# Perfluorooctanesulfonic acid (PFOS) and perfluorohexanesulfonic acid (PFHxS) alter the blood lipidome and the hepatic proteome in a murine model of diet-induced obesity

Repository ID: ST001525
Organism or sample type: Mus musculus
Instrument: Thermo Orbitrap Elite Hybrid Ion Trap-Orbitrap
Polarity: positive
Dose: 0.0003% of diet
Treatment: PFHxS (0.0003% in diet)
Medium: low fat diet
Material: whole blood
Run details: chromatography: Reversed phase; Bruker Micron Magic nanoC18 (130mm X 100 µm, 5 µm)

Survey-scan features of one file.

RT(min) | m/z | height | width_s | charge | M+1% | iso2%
36.00 | 421.317 | 5.5e3 | 18 | 1 | 23 | -
36.00 | 477.379 | 4.4e3 | 12 | - | - | -
36.00 | 382.208 | 2.9e3 | 42 | - | - | -
36.00 | 449.348 | 2.2e3 | 16 | - | - | -
36.00 | 376.678 | 1.7e3 | 22 | - | - | -
36.00 | 375.845 | 1.5e3 | 22 | - | - | -
36.00 | 376.743 | 1.2e3 | 20 | - | - | -
36.00 | 375.805 | 9.5e2 | 22 | - | - | -
36.07 | 547.344 | 1.7e3 | 13 | - | - | -
36.07 | 375.837 | 1.2e3 | 13 | - | - | -
36.11 | 419.240 | 2.9e3 | 36 | - | - | -
36.16 | 350.988 | 6.4e3 | 22 | - | - | -
36.16 | 389.230 | 3.0e3 | 61 | - | - | -
36.16 | 614.179 | 2.2e3 | 19 | - | - | -
36.16 | 397.275 | 2.0e3 | 61 | - | - | -
36.16 | 391.209 | 1.8e3 | 55 | - | - | -
36.16 | 771.484 | 1.4e3 | 45 | - | - | -
36.16 | 492.068 | 1.2e3 | 23 | - | - | -
36.16 | 396.975 | 1.1e3 | 19 | - | - | -
36.16 | 567.066 | 1.0e3 | 19 | - | - | -
36.16 | 435.235 | 9.9e2 | 31 | - | - | -
36.24 | 399.021 | 6.5e3 | 16 | - | - | -
36.24 | 556.172 | 4.6e3 | 143 | - | - | -
36.24 | 463.303 | 4.1e3 | 56 | - | - | -
36.24 | 536.333 | 4.0e3 | 92 | - | - | -
36.24 | 375.250 | 3.5e3 | 58 | - | - | -
36.24 | 423.235 | 3.5e3 | 22 | - | - | -
36.24 | 475.055 | 3.5e3 | 64 | - | - | -
36.24 | 391.246 | 3.4e3 | 71 | - | - | -
36.24 | 417.261 | 3.1e3 | 52 | - | - | -
36.24 | 365.284 | 2.9e3 | 84 | - | - | -
36.24 | 379.245 | 2.8e3 | 72 | - | - | -
36.24 | 679.458 | 2.5e3 | 16 | - | - | -
36.24 | 399.272 | 2.4e3 | 51 | - | - | -
36.24 | 395.259 | 2.4e3 | 56 | - | - | -
36.24 | 371.276 | 2.2e3 | 42 | - | - | -
36.24 | 401.230 | 2.2e3 | 56 | - | - | -
36.24 | 650.436 | 2.1e3 | 67 | - | - | -
36.24 | 379.209 | 1.9e3 | 52 | - | - | -
36.24 | 683.432 | 1.8e3 | 55 | - | - | -
36.24 | 439.089 | 1.8e3 | 79 | - | - | -
36.24 | 485.360 | 1.8e3 | 134 | - | - | -
36.24 | 545.343 | 1.7e3 | 72 | - | - | -
36.24 | 383.295 | 1.7e3 | 89 | - | - | -
36.24 | 464.131 | 1.6e3 | 34 | - | - | -
36.24 | 727.458 | 1.6e3 | 64 | - | - | -
36.24 | 373.198 | 1.6e3 | 72 | - | - | -
36.24 | 383.098 | 1.5e3 | 59 | - | - | -
36.24 | 427.089 | 1.5e3 | 167 | - | - | -
36.24 | 810.555 | 1.5e3 | 37 | - | - | -
36.24 | 411.288 | 1.5e3 | 72 | - | - | -
36.24 | 383.242 | 1.4e3 | 23 | - | - | -
36.24 | 544.338 | 1.4e3 | 61 | - | - | -
36.24 | 415.303 | 1.3e3 | 52 | - | - | -
36.24 | 502.292 | 1.2e3 | 81 | - | - | -
36.24 | 469.329 | 1.2e3 | 55 | - | - | -
36.24 | 815.511 | 1.1e3 | 40 | - | - | -
36.24 | 497.343 | 1.1e3 | 35 | - | - | -
36.24 | 879.526 | 1.1e3 | 88 | - | - | -
36.31 | 471.060 | 8.0e3 | 165 | - | - | -
36.31 | 373.219 | 7.5e3 | 11 | - | - | -
36.31 | 545.078 | 5.7e3 | 254 | 1 | 40 | 31
36.31 | 504.344 | 5.7e3 | 64 | 1 | 28 | -
36.31 | 419.277 | 5.4e3 | 59 | 1 | 27 | -
36.31 | 377.230 | 4.0e3 | 66 | 1 | 24 | -
36.31 | 575.104 | 3.9e3 | 138 | 1 | 47 | -
36.31 | 429.261 | 2.6e3 | 29 | - | - | -
36.31 | 379.122 | 2.5e3 | 74 | - | - | -
36.31 | 533.096 | 2.4e3 | 122 | - | - | -
36.31 | 722.502 | 2.3e3 | 50 | - | - | -
36.31 | 585.374 | 2.2e3 | 44 | - | - | -
36.31 | 351.251 | 2.0e3 | 25 | - | - | -
36.31 | 577.132 | 2.0e3 | 22 | - | - | -
36.31 | 766.529 | 1.9e3 | 52 | - | - | -
36.31 | 473.057 | 1.7e3 | 200 | - | - | -
36.31 | 441.068 | 1.6e3 | 81 | - | - | -
36.31 | 527.332 | 1.6e3 | 96 | - | - | -
36.31 | 623.409 | 1.6e3 | 140 | - | - | -
36.31 | 502.329 | 1.5e3 | 81 | - | - | -
36.31 | 367.085 | 1.5e3 | 151 | - | - | -
36.31 | 417.225 | 1.5e3 | 16 | - | - | -
36.31 | 503.333 | 1.4e3 | 27 | - | - | -
36.31 | 461.287 | 1.3e3 | 55 | - | - | -
36.31 | 385.178 | 1.3e3 | 91 | - | - | -
36.31 | 549.038 | 1.2e3 | 23 | - | - | -
36.31 | 542.120 | 9.7e2 | 35 | - | - | -
36.38 | 507.328 | 3.1e3 | 67 | 1 | 30 | -
36.38 | 379.085 | 2.9e3 | 20 | - | - | -
36.38 | 385.235 | 2.7e3 | 64 | - | - | -
36.38 | 639.405 | 2.0e3 | 64 | - | - | -
36.38 | 427.203 | 2.0e3 | 71 | - | - | -
36.38 | 401.054 | 1.7e3 | 26 | - | - | -
36.38 | 634.450 | 1.6e3 | 61 | - | - | -
36.38 | 530.138 | 1.6e3 | 46 | - | - | -
36.38 | 458.099 | 1.5e3 | 131 | - | - | -
36.38 | 383.026 | 1.3e3 | 82 | - | - | -
36.38 | 370.295 | 1.3e3 | 36 | - | - | -
36.38 | 490.107 | 1.2e3 | 36 | - | - | -
36.38 | 364.912 | 1.2e3 | 65 | - | - | -
36.38 | 398.042 | 1.1e3 | 71 | - | - | -
